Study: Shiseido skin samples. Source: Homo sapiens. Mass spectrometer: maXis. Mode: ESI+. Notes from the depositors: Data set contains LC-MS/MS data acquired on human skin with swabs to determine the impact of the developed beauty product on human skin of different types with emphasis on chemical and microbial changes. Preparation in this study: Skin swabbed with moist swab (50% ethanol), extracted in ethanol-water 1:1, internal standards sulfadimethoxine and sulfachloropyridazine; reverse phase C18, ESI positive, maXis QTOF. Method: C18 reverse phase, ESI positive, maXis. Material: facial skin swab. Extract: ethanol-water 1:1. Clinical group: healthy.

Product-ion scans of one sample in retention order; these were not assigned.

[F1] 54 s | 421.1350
[157.082 25 / 191.057 29 / 193.053 17 / 198.990 13 / 207.056 14 / 209.071 12 / 211.063 38 / 241.035 26 / 259.047 19 / 260.059 9 / 287.038 51 / 305.052 100 / 306.054 17 / 307.142 21 / 375.172 9 / 402.115 9 / 405.360 9 / 421.138 37]

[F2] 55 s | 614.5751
[125.058 68 / 154.056 69 / 154.071 79 / 174.054 32 / 189.043 33 / 209.017 27 / 209.068 63 / 308.918 33 / 341.011 40 / 343.188 32 / 375.934 30 / 498.163 39 / 547.535 100 / 548.045 32 / 556.531 40 / 557.037 49 / 558.038 29 / 568.040 31]

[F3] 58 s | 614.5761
[112.993 18 / 154.075 100 / 169.040 16 / 189.040 11 / 191.057 10 / 287.941 15 / 307.139 19 / 338.964 13 / 347.144 10 / 391.088 10 / 406.992 13 / 422.104 9 / 517.961 22 / 521.965 11 / 547.518 49 / 548.020 13 / 548.541 11 / 556.526 9]

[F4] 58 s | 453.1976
[101.058 8 / 149.068 7 / 157.083 13 / 185.005 7 / 207.036 5 / 221.043 8 / 244.976 6 / 282.934 10 / 293.101 6 / 301.011 5 / 314.790 10 / 317.092 7 / 318.191 8 / 319.108 100 / 320.106 11 / 321.105 7 / 335.076 7 / 339.915 6]

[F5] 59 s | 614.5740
[112.992 20 / 154.072 78 / 177.985 10 / 300.999 10 / 307.138 27 / 311.129 11 / 397.014 10 / 435.294 9 / 479.144 9 / 491.967 11 / 529.846 12 / 547.533 100 / 547.654 12 / 548.043 44 / 556.530 16 / 557.540 10 / 568.542 11 / 581.123 11]

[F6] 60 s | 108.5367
[82.909 7 / 97.516 28 / 98.512 100]

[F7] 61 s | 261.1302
[112.992 4 / 145.101 4 / 158.146 5 / 189.039 3 / 207.048 5 / 214.144 5 / 215.040 1 / 219.051 12 / 220.050 1 / 235.110 6 / 237.068 14 / 239.056 4 / 239.288 1 / 240.148 1 / 240.227 1 / 243.138 5 / 248.940 5 / 261.127 100]

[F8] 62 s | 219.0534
[84.057 6 / 109.098 7 / 112.989 8 / 125.052 16 / 149.014 7 / 151.027 8 / 152.034 8 / 154.074 100 / 154.148 9 / 167.104 9 / 189.044 10 / 191.059 12 / 203.075 4 / 203.123 11 / 207.054 14 / 209.070 80 / 210.077 10 / 219.054 75]

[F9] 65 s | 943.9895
[157.085 8 / 254.921 7 / 282.938 2 / 378.147 6 / 396.113 2 / 401.968 7 / 424.810 11 / 452.793 6 / 593.128 8 / 658.962 5 / 695.006 4 / 698.117 4 / 699.677 8 / 761.921 7 / 784.858 6 / 793.916 6 / 902.033 3 / 943.988 100]

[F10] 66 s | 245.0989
[98.011 2 / 159.017 9 / 162.928 4 / 199.963 7 / 207.145 8 / 207.971 2 / 245.099 100]

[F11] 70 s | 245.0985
[87.902 2 / 197.971 8 / 203.016 10 / 224.160 13 / 226.118 10 / 241.065 8 / 245.099 100]

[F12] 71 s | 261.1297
[93.073 6 / 140.114 4 / 200.925 6 / 203.930 4 / 217.078 4 / 219.057 4 / 233.071 5 / 237.066 13 / 239.088 4 / 259.006 2 / 261.130 100]

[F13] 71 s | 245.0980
[245.101 100 / 245.160 12 / 245.378 8 / 245.567 4]

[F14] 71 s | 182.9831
[117.961 21 / 125.056 13 / 131.976 18 / 136.173 5 / 141.957 65 / 155.114 31 / 159.970 100 / 162.003 21 / 162.076 30 / 177.975 22]

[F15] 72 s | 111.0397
[88.024 47 / 90.299 15 / 90.528 24 / 91.698 5 / 92.743 6 / 92.951 18 / 97.027 21 / 98.515 85 / 99.534 100 / 99.768 11 / 107.516 26 / 108.537 24]

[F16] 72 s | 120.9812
[84.960 100 / 102.972 53 / 120.980 49]

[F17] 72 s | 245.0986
[117.069 9 / 126.042 14 / 183.112 16 / 229.925 11 / 245.099 100]

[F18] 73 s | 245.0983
[149.059 7 / 154.052 7 / 191.043 11 / 205.067 2 / 216.972 6 / 228.128 6 / 229.109 7 / 231.044 7 / 243.075 7 / 245.099 100]

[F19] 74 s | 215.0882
[183.011 85 / 193.013 100 / 206.993 90]

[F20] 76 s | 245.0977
[229.010 9 / 229.114 15 / 230.120 8 / 245.097 100]

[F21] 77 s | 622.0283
[240.879 9 / 267.108 13 / 289.939 10 / 289.977 13 / 303.833 10 / 323.113 12 / 332.932 11 / 382.416 13 / 466.971 9 / 467.358 10 / 467.939 11 / 478.380 9 / 480.859 14 / 487.757 10 / 493.454 12 / 502.969 10 / 558.002 11 / 622.034 100]

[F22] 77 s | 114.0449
[84.576 100]

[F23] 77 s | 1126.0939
[146.060 6 / 157.084 6 / 188.070 68 / 189.073 12 / 205.097 100 / 205.136 8 / 206.098 10 / 404.037 7 / 716.797 6 / 790.013 5 / 817.392 4 / 869.096 9 / 869.992 9 / 922.013 50 / 922.127 5 / 923.012 9 / 930.293 5 / 1006.867 5]

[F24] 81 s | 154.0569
[105.039 5 / 106.991 4 / 113.963 5 / 114.044 7 / 119.037 7 / 131.976 1 / 132.045 14 / 133.044 5 / 141.047 5 / 144.032 7 / 154.056 100]

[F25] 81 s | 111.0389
[79.016 94 / 81.015 8 / 88.021 100 / 92.990 78 / 96.007 75 / 99.017 83]

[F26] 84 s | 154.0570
[109.106 6 / 118.087 9 / 125.004 8 / 132.044 16 / 133.018 6 / 136.071 6 / 136.951 5 / 141.048 13 / 151.024 9 / 154.057 100]

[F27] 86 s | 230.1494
[86.102 14 / 95.084 10 / 97.861 3 / 116.073 14 / 118.116 5 / 155.116 10 / 183.111 100 / 183.908 14 / 211.075 12 / 213.931 14]

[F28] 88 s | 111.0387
[87.501 9 / 90.527 25 / 99.530 100 / 100.894 9 / 108.536 54]

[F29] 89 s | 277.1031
[132.081 10 / 147.117 13 / 148.996 13 / 149.029 9 / 160.974 9 / 191.065 9 / 198.933 12 / 209.068 12 / 219.050 9 / 221.120 16 / 233.124 10 / 234.958 13 / 237.068 20 / 247.916 10 / 251.085 9 / 251.144 12 / 252.962 10 / 277.104 100]

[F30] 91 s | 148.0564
[85.007 22 / 105.037 100 / 111.007 28 / 114.042 30 / 121.027 28 / 148.055 28]
